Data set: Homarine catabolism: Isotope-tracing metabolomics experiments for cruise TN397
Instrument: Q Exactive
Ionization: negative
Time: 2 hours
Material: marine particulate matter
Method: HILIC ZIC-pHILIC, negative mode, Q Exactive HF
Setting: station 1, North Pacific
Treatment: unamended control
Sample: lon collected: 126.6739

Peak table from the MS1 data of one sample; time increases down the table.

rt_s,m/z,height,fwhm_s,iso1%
1052,228.0698,5.4e4,12,-
1052,119.0479,4.9e4,22,-
1053,93.0003,6.2e4,48,-
1053,115.0056,5.0e4,21,-
1053,151.0392,4.7e4,44,-
1053,208.9498,4.0e4,8,-
1054,61.0035,7.0e4,9,-
1056,92.9589,1.4e5,9,-
1056,199.0736,7.5e4,19,-
1056,103.0391,7.0e4,15,-
1056,136.0143,4.7e4,27,-
1057,205.1596,6.2e4,34,-
1057,146.0464,5.9e4,31,-
1057,125.0712,5.3e4,40,-
1057,124.0589,4.6e4,20,-
1057,256.9467,4.3e4,13,-
1057,222.9298,4.1e4,16,-
1058,61.0269,7.9e4,14,-
1058,99.0553,5.8e4,43,-
1058,220.0838,5.0e4,4,-
1058,88.0393,3.9e4,10,-
1059,112.9362,2.0e5,12,-
1059,146.0546,1.0e5,37,-
1059,141.0661,8.4e4,9,-
1059,115.0139,7.7e4,14,-
1059,121.0591,6.8e4,31,-
1059,80.0243,6.7e4,18,-
1059,218.1048,6.5e4,12,-
1059,163.0701,6.0e4,8,-
1059,139.0616,5.8e4,6,-
1059,155.0454,5.7e4,6,-
1059,109.0033,5.5e4,14,-
1059,83.0321,5.3e4,10,-
1059,218.0681,5.2e4,5,-
1059,170.0466,5.1e4,18,-
1059,103.0291,5.0e4,12,-
1059,188.0937,4.7e4,14,-
1059,69.0164,4.3e4,4,-
1059,240.0891,3.9e4,10,-
1060,126.0300,8.5e4,22,-
1061,243.1002,5.9e4,19,-
1061,182.0467,5.1e4,6,-
1062,134.0545,5.0e4,9,-
1062,217.0729,4.7e4,13,-
1063,88.0029,1.6e5,114,-
1063,158.0466,1.5e5,14,-
1063,203.0936,9.1e4,17,-
1063,213.0892,7.2e4,14,-
1063,237.0894,6.3e4,8,-
1063,82.9599,5.1e4,12,-
1063,68.0243,5.0e4,19,-
1063,226.0735,4.7e4,7,-
1063,178.0729,4.7e4,8,-
1063,124.0143,4.1e4,10,-
1064,61.0040,7.1e4,12,-
1064,92.0131,7.0e4,12,-
1064,102.9877,5.9e4,60,-
1064,89.9798,5.9e4,18,-
1064,149.9619,5.1e4,24,-
1065,148.0621,1.0e5,16,-
1065,164.0653,8.2e4,39,-
1065,119.0435,5.4e4,8,-
1065,201.0892,5.2e4,7,-
1065,153.0298,6.3e4,12,-
1065,211.0736,6.1e4,22,-
1065,185.0464,5.4e4,26,-
1065,223.0738,5.2e4,9,-
1065,109.0509,5.0e4,16,-
1065,229.0845,4.8e4,24,-
1065,137.0712,4.3e4,20,-
1066,111.0190,2.6e5,14,-
1066,196.0625,9.2e4,20,-
1066,190.0619,5.2e4,12,-
1066,126.0187,3.9e4,14,-
1067,133.0399,2.2e5,30,-
1067,119.0605,1.3e5,31,-
1067,72.0080,1.2e5,27,-
1067,168.0409,7.1e4,29,-
1067,241.0846,4.6e4,35,-
1067,226.9100,4.5e4,27,-
1068,215.0938,5.0e4,18,-
1068,69.0164,4.5e4,8,-
1070,88.0394,4.4e4,5,-
1071,220.0839,4.2e4,17,-
1071,156.0408,4.2e4,32,-
1071,107.0605,3.9e4,10,-
1072,156.9424,5.0e4,37,-
1072,149.9620,4.4e4,7,-
1072,115.0058,4.3e4,11,-
1073,213.0889,7.1e4,5,-
1073,165.0409,6.2e4,48,-
1073,157.0115,6.1e4,90,-
1073,150.9587,5.3e4,58,-
1073,182.0566,4.6e4,28,-
1073,218.0681,4.5e4,5,-
1073,178.0731,4.3e4,11,-
1074,94.0400,1.0e5,41,-
1074,190.0618,5.6e4,18,-
1074,219.0886,5.4e4,22,-
1075,61.0272,1.0e5,17,-
1075,82.0481,6.7e4,17,-
1075,207.0885,5.4e4,32,-
1077,151.0506,1.0e5,25,-
1077,108.0323,5.3e4,13,-
1077,146.0464,5.0e4,12,-
1077,61.0171,3.8e5,6,-
1077,114.0551,5.6e4,61,-
1077,181.0727,4.1e4,13,-
1078,92.0325,1.5e5,89,-
1078,134.0545,5.9e4,13,-
1078,134.8938,5.2e4,22,-
1078,239.1057,4.8e4,22,-
1078,149.0825,4.6e4,8,-
1078,103.0291,4.5e4,7,-
1079,68.0243,7.0e4,16,-
1079,213.0889,7.0e4,17,-
1079,122.0239,5.7e4,23,-
1079,152.0822,4.7e4,6,-
1080,112.9846,6.2e4,19,-
1080,153.0662,5.2e4,68,-
1080,144.0196,5.0e4,23,-
1080,151.0700,4.6e4,14,-
1081,99.0189,4.0e5,43,-
1081,76.0029,2.2e5,31,-
1081,179.0569,1.3e5,11,-
1081,97.0033,7.6e4,86,-
1081,162.0303,7.5e4,63,-
1081,96.0445,6.7e4,32,-
1081,185.0464,6.0e4,12,-
1081,92.0131,5.7e4,39,-
1081,232.0839,5.2e4,5,-
1081,93.0003,5.0e4,20,-
1082,189.0778,2.6e5,36,-
1082,93.0448,8.1e4,68,-
1082,137.0541,7.5e4,70,-
1082,66.0167,7.3e4,32,-
1082,93.0196,5.8e4,52,-
1082,158.0546,5.0e4,8,-
1082,119.0480,4.5e4,7,-
1083,255.1001,5.1e4,6,-
1083,99.0078,4.7e4,13,-
1083,151.0392,4.2e4,6,-
1084,114.0187,1.9e5,42,-
1084,72.9920,1.3e5,65,-
1084,92.0495,1.2e5,76,-
1084,123.0667,6.0e4,19,-
1084,132.0387,5.1e4,7,-
1084,69.0164,4.9e4,6,-
1084,77.0135,4.1e4,7,-
1086,91.0390,5.5e4,23,-
1087,199.0736,6.1e4,28,-
1088,82.0481,4.4e4,6,-
1089,183.0672,1.2e5,30,-
1089,61.0361,1.1e5,12,-
1089,200.0939,1.1e5,88,-
1089,155.0455,6.5e4,28,-
1089,237.0894,5.9e4,25,-
1089,119.0435,5.2e4,20,-
1089,227.0578,4.4e4,11,-
1089,165.0410,7.2e4,50,-
1089,228.0698,6.4e4,42,-
1089,243.1001,5.9e4,19,-
1089,98.9675,5.3e4,6,-
1089,160.0704,4.4e4,19,-
1089,182.0467,4.2e4,19,-
1090,84.0080,1.9e5,159,-
1090,255.1002,4.4e4,17,-
1090,88.0394,4.3e4,5,-
1091,112.0506,6.8e4,89,-
1091,126.0663,3.9e4,11,-
1092,76.9902,3.8e5,73,-
1092,102.0550,5.6e4,61,-
1092,96.0274,4.6e4,15,-
1093,211.9123,4.7e4,8,-
1094,117.0198,1.7e5,9,-
1094,137.0460,1.4e5,21,-
1094,82.9599,6.5e4,24,-
1094,109.0034,6.4e4,20,-
1094,127.0140,6.2e4,54,-
1094,158.0546,5.5e4,16,-
1094,144.0196,5.0e4,9,-
1094,241.0845,4.9e4,8,-
1095,151.0394,5.9e4,11,-
1096,61.0270,9.2e4,27,-
1096,124.0588,4.4e4,36,-
1097,61.0013,3.7e5,6,-
1097,283.2646,6.3e4,41,-
1098,190.0730,1.7e5,56,-
1098,210.0784,1.0e5,68,-
1098,96.0193,7.5e4,86,-
1098,93.0192,6.8e4,16,-
1098,219.0885,5.9e4,16,-
1098,215.0686,5.2e4,14,-
1098,112.9846,5.0e4,19,-
1099,159.0305,8.4e4,16,-
1099,177.0413,7.0e4,29,-
1100,103.0139,4.9e4,10,-
1101,119.0480,5.9e4,8,-
1101,256.9469,4.1e4,10,-
1102,157.0115,5.6e4,12,-
